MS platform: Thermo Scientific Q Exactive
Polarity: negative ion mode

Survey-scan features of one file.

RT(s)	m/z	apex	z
798	283.029	6.8e4	-
798	387.026	6.2e4	-
798	147.946	5.3e4	-
799	345.016	7.2e4	-
799	115.004	6.1e4	-
801	201.026	8.3e5	1
801	246.981	2.8e5	-
801	141.070	2.5e5	-
801	286.974	1.3e5	-
801	263.013	1.2e5	-
801	328.985	1.0e5	-
801	338.999	5.2e4	-
801	175.996	4.7e4	-
801	215.838	4.6e4	-
803	133.014	2.8e5	-
803	218.006	1.6e5	1
803	256.996	1.4e5	-
803	305.023	1.0e5	-
803	236.870	6.3e4	-
804	103.040	2.3e5	-
804	240.871	1.6e5	-
804	159.894	1.4e5	-
804	156.895	1.0e5	-
804	238.870	9.6e4	-
804	234.872	9.4e4	-
804	237.871	9.1e4	-
804	158.893	8.0e4	-
804	164.895	7.9e4	-
804	161.894	7.8e4	-
804	130.061	7.4e4	-
804	215.010	5.9e4	-
804	239.871	5.6e4	-
804	127.897	4.6e4	-
806	162.893	2.0e5	-
806	160.893	1.4e5	-
806	125.900	9.1e4	-
806	204.904	4.4e4	-
806	163.025	3.8e4	-
808	306.077	1.7e5	1
808	118.995	1.2e5	-
808	116.889	5.6e4	-
808	242.873	5.4e4	-
808	337.083	5.1e4	-
810	134.895	6.5e5	-
810	117.929	5.0e5	1
810	116.072	3.0e5	1
810	195.906	2.9e5	1
810	136.892	2.3e5	-
810	158.939	1.5e5	-
810	192.911	8.7e4	-
810	141.080	7.9e4	-
810	135.895	7.8e4	-
810	196.903	7.3e4	-
810	160.935	5.1e4	-
810	275.077	4.1e4	-
811	114.934	2.3e5	-
811	99.926	1.9e5	-
811	118.927	1.2e5	-
811	115.921	1.1e5	-
811	161.914	9.8e4	-
811	116.968	7.2e4	-
811	143.915	6.8e4	-
811	116.973	4.1e4	-
813	195.051	9.6e4	-
813	132.923	9.1e4	-
813	667.064	5.3e4	-
813	611.145	5.2e4	-
813	116.888	4.8e4	-
813	77.015	4.5e4	-
813	201.906	4.2e4	-
815	140.963	2.3e5	-
815	120.987	4.2e4	-
815	105.955	3.9e4	-
816	401.130	1.5e5	-
816	341.109	7.9e4	-
816	125.900	6.7e4	-
818	141.072	1.8e5	-
818	119.077	1.0e5	-
823	154.947	1.1e5	-
825	125.900	6.2e4	-
826	114.936	2.2e5	-
828	120.035	2.7e5	-
828	155.065	7.4e4	-
830	130.061	6.1e4	-
832	118.993	1.4e5	-
832	154.947	1.2e5	-
832	154.940	1.1e5	-
832	94.951	8.9e4	-
832	217.072	5.5e4	-
832	74.024	4.3e4	-
837	141.070	2.1e5	-
837	155.063	1.2e5	-
837	95.010	9.6e4	-
840	86.025	6.4e4	-
840	130.061	6.1e4	-
840	97.000	5.3e4	-
840	96.939	4.1e4	-
842	121.031	5.9e5	-
842	125.900	5.9e4	-
843	140.953	6.1e4	-
843	118.986	3.8e4	-
845	154.947	1.4e5	-
849	140.964	2.1e5	-
849	118.994	1.2e5	-
849	94.951	1.0e5	-
849	130.061	7.1e4	-
849	96.939	6.8e4	-
852	140.954	5.5e4	-
854	96.977	2.2e5	-
855	96.960	2.8e5	-
855	125.900	5.5e4	-
857	141.070	2.0e5	-
857	176.984	2.0e5	-
857	119.076	1.2e5	-
857	278.001	1.0e5	-
857	130.061	6.3e4	-
859	155.064	1.2e5	-
859	173.957	7.0e4	-
861	120.035	2.9e5	-
867	154.947	1.4e5	-
874	96.960	2.9e5	-
876	242.080	1.4e5	-
876	95.010	1.1e5	-
876	140.953	5.9e4	-
876	154.928	4.7e4	-
879	134.973	6.2e4	-
879	107.036	4.3e4	-
881	141.080	5.9e4	-
881	168.043	5.2e4	-
881	155.075	3.9e4	-
883	130.061	5.7e4	-
886	178.963	3.8e4	-
893	141.082	4.8e4	-
894	130.061	5.8e4	-
896	120.017	8.8e4	-
896	174.954	4.9e4	-
896	157.976	4.3e4	-
898	141.071	1.8e5	-
898	155.062	1.3e5	-
898	119.076	1.2e5	-
898	97.000	8.2e4	-
900	154.947	1.3e5	-
901	76.970	3.7e5	-
901	130.061	6.3e4	-
901	119.084	3.9e4	-
902	121.031	6.6e5	-
902	141.069	1.6e5	-
902	140.963	1.8e5	-
902	118.993	1.3e5	-
902	154.939	1.3e5	-
902	96.939	8.5e4	-
902	125.900	6.1e4	-
903	96.977	2.3e5	-
903	196.994	9.2e4	-
903	130.061	5.9e4	-
904	154.929	4.3e4	-
905	130.061	5.4e4	-
905	96.960	3.1e5	-
905	154.947	1.3e5	-
905	94.951	1.1e5	-
905	96.939	8.6e4	-
905	141.081	5.3e4	-
906	123.027	5.2e4	-
906	180.038	7.2e4	-
907	122.033	2.3e5	-
907	154.940	1.3e5	-
908	130.061	5.6e4	-
908	125.900	5.5e4	-
909	155.065	6.6e4	-
910	120.035	2.8e5	-
910	140.954	5.5e4	-
910	141.069	1.5e5	-
910	155.062	1.1e5	-
910	119.075	1.1e5	-
910	95.009	9.6e4	-
910	96.999	7.2e4	-
911	125.900	6.2e4	-
911	141.072	1.2e5	-
912	130.061	5.6e4	-
912	125.900	5.4e4	-
913	155.063	1.3e5	-
913	119.076	1.3e5	-
913	95.010	1.1e5	-
913	97.000	9.0e4	-
914	140.963	1.7e5	-
914	130.061	5.6e4	-
916	154.942	1.1e5	-
916	141.071	1.7e5	-
916	119.077	1.2e5	-
916	125.900	5.8e4	-
916	130.061	5.4e4	-
917	106.041	5.1e5	-
917	107.036	8.5e4	-
917	91.030	4.9e4	-
917	132.057	4.5e4	-
917	120.057	3.9e4	-
917	140.963	1.7e5	-
917	154.940	1.2e5	-
917	118.993	1.2e5	-
917	94.951	1.1e5	-
917	96.939	8.7e4	-
917	154.947	1.3e5	-
917	125.900	6.0e4	-
918	141.070	1.7e5	-
918	130.061	6.0e4	-
919	121.031	4.1e5	-
920	125.900	6.4e4	-
921	130.061	5.8e4	-
921	154.928	5.1e4	-
922	154.947	1.2e5	-
922	340.924	3.8e4	-
922	125.900	5.9e4	-
924	140.963	1.7e5	-
924	141.069	1.4e5	-
924	118.993	1.2e5	-
924	96.939	9.1e4	-
924	125.900	6.2e4	-
925	235.954	6.1e5	-
925	237.950	9.7e4	-
925	121.031	3.3e5	-
925	130.061	5.1e4	-
926	119.077	1.2e5	-
926	155.064	1.2e5	-
926	95.010	9.9e4	-
927	154.947	1.3e5	-
927	140.964	1.7e5	-
927	96.940	9.6e4	-
928	97.001	8.7e4	-
929	154.939	1.1e5	-
929	94.951	8.6e4	-
929	130.061	6.3e4	-
930	155.063	1.1e5	-
932	122.033	2.3e5	-
932	154.947	1.2e5	-
932	130.061	6.0e4	-
933	121.031	2.6e5	-
933	125.900	6.4e4	-
934	95.011	7.4e4	-
935	155.065	9.3e4	-
935	125.900	6.7e4	-
936	130.061	6.2e4	-
937	141.069	8.8e4	-
937	119.085	4.2e4	-
937	121.031	3.6e5	-
937	141.070	1.9e5	-
938	278.932	4.8e4	-
938	76.970	2.5e5	-
939	130.061	6.2e4	-
940	118.993	1.3e5	-
940	313.931	7.7e4	-
940	200.955	5.5e4	-
940	101.061	2.2e5	-
942	236.953	2.3e5	-
942	130.061	5.7e4	-
942	97.006	5.0e4	-
942	314.930	3.8e4	-
942	74.024	3.9e4	-
943	125.900	7.3e4	-
943	236.971	4.1e4	-
943	282.958	1.5e5	-
943	364.961	5.7e4	-
943	240.947	4.5e4	-
943	97.000	1.9e5	-
944	154.947	8.8e4	-
944	130.061	6.0e4	-
944	196.902	9.4e4	-
945	122.033	2.3e5	-
945	141.072	1.7e5	-
945	119.077	1.0e5	-
946	140.964	1.9e5	-
946	118.994	1.2e5	-
946	94.951	7.9e4	-
946	140.953	5.7e4	-
946	154.929	4.8e4	-
946	274.880	4.7e4	-
947	97.000	2.4e5	-
947	119.076	1.4e5	-
947	132.982	2.0e5	-
947	141.070	1.9e5	-
947	141.081	5.9e4	-
948	130.061	5.8e4	-
949	141.070	2.0e5	-
949	220.996	3.9e4	-
950	96.939	3.3e5	-
950	140.963	1.9e5	-
950	118.993	1.3e5	-
950	97.006	8.9e4	-
950	161.913	9.1e4	-
950	380.935	4.3e4	-
951	181.947	1.1e5	-
951	125.900	7.7e4	-
951	116.934	1.1e5	-
951	130.061	5.7e4	-
952	194.030	1.4e5	-
952	193.027	1.4e5	-
952	98.974	1.6e5	-
953	125.900	6.2e4	-
953	320.914	5.1e4	-
953	132.982	2.0e5	-
953	238.910	6.8e4	-
953	103.040	2.5e5	-
953	96.934	9.9e4	-
953	140.954	5.2e4	-
954	122.033	2.5e5	-
954	298.932	2.0e5	-
954	130.061	6.7e4	-
954	358.870	5.3e4	-
954	192.023	1.8e5	-
954	396.854	4.9e4	-
954	118.986	3.8e4	-
955	96.939	4.1e5	-
955	125.900	6.3e4	-
955	98.974	1.8e5	-
955	141.080	5.6e4	-
956	260.892	6.4e4	-
956	478.828	4.1e4	-
956	76.970	2.2e5	-
956	133.014	1.9e5	-
956	125.900	6.8e4	-
957	121.031	6.6e5	-
957	97.000	4.3e5	-
957	97.005	1.2e5	-
957	130.061	6.2e4	-
958	163.025	5.0e4	-
958	120.035	3.2e5	-
959	125.900	6.8e4	-
959	418.891	4.1e4	-
960	336.888	2.1e5	-
960	96.933	1.4e5	-
960	154.928	4.7e4	-
960	118.985	4.0e4	-
960	96.940	3.9e5	-
960	98.972	3.4e5	-
960	141.072	1.5e5	-
960	155.065	9.2e4	-
960	95.011	6.6e4	-
961	97.006	1.5e5	-
961	158.993	7.0e4	-
961	130.061	5.9e4	-
961	141.080	5.3e4	-
961	120.035	3.2e5	-
961	78.937	7.1e4	-
961	122.033	2.4e5	-
962	154.941	1.1e5	-
962	119.077	1.1e5	-
962	78.982	6.5e4	-
962	77.015	4.7e4	-
962	456.847	7.9e4	-
962	130.061	7.1e4	-
963	125.900	7.7e4	-
963	140.963	1.7e5	-
963	78.936	8.6e4	-
963	554.823	4.6e4	-
964	96.939	5.3e5	-
964	118.993	1.4e5	-
964	198.918	1.3e5	-
964	154.940	1.1e5	-
964	120.987	4.2e4	-
964	98.972	3.5e5	-
964	132.946	3.8e4	-
965	97.000	5.7e5	-
965	140.954	4.5e4	-
966	141.070	1.6e5	-
966	119.076	1.5e5	-
966	155.063	1.2e5	-
966	78.981	9.1e4	-
966	95.010	7.7e4	-
966	120.035	3.3e5	-
966	97.006	1.7e5	-
966	119.084	4.3e4	-
967	97.000	5.3e5	-
967	113.024	1.1e5	-
967	130.061	6.5e4	-
967	140.977	4.5e4	-
967	434.865	1.2e5	-
968	292.924	3.7e5	-
968	80.963	5.8e4	-
968	158.925	4.9e4	-
968	216.928	7.1e5	-
968	122.033	2.6e5	-
968	96.933	1.7e5	-
968	140.964	1.6e5	-
968	254.959	1.4e5	-
968	454.839	7.6e4	-
968	476.820	4.4e4	-
968	99.045	3.9e4	-
969	125.900	6.6e4	-
970	176.936	8.1e5	-
970	76.970	2.3e5	-
970	130.061	7.4e4	-
970	120.035	3.5e5	-
971	314.906	3.4e5	-
971	412.883	1.8e5	-
971	532.841	7.0e4	-
972	118.993	1.4e5	-
972	120.987	4.3e4	-
972	125.900	5.6e4	-
973	119.077	1.2e5	-
973	76.970	2.2e5	-
973	130.061	6.5e4	-
